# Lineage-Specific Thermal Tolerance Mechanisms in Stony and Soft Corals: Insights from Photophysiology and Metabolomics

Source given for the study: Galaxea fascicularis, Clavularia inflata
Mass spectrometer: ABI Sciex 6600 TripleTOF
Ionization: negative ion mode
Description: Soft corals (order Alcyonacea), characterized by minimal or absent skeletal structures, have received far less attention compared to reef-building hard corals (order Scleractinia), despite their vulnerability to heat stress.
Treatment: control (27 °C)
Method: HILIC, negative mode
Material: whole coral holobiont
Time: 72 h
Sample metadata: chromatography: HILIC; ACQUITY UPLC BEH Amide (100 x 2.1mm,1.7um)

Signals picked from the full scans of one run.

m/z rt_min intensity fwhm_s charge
428.1911 1.29 6.8e3 13 -
850.4594 1.29 2.7e3 9 -
763.0406 1.29 2.6e3 5 -
143.0701 1.29 2.6e3 7 -
411.2373 1.30 2.9e4 11 1
294.1370 1.30 7.9e3 37 -
433.2706 1.30 4.7e3 13 -
127.0762 1.30 3.6e3 7 -
892.6148 1.30 3.5e3 7 -
327.1592 1.30 2.8e3 11 -
482.2161 1.30 2.7e3 7 -
218.0385 1.30 2.6e3 9 -
804.6052 1.30 2.4e3 7 -
208.0692 1.30 2.4e3 6 -
163.1122 1.30 2.3e3 5 -
297.1367 1.30 2.3e3 5 -
251.0516 1.31 1.8e4 45 -
278.0879 1.31 4.3e3 3 -
396.2026 1.31 4.1e3 19 -
775.5286 1.31 3.8e3 7 -
225.0359 1.31 3.2e3 16 -
429.1924 1.31 3.2e3 5 -
945.5298 1.31 2.5e3 6 -
373.2004 1.32 1.9e4 26 1
310.2093 1.32 9.7e3 14 -
183.1023 1.32 7.9e3 26 -
369.1757 1.32 5.2e3 8 -
521.2836 1.32 3.7e3 10 -
267.0636 1.32 3.2e3 27 -
657.2462 1.32 3.1e3 28 -
353.1711 1.32 2.8e3 6 -
737.4498 1.33 3.1e4 14 1
221.0665 1.33 2.0e4 58 1
281.1749 1.33 9.5e3 14 -
207.1024 1.33 5.5e3 15 -
115.0761 1.33 5.2e3 6 -
121.0294 1.33 4.8e3 73 -
209.1177 1.33 4.5e3 27 -
258.0613 1.33 4.3e3 26 -
270.0927 1.33 3.4e3 7 -
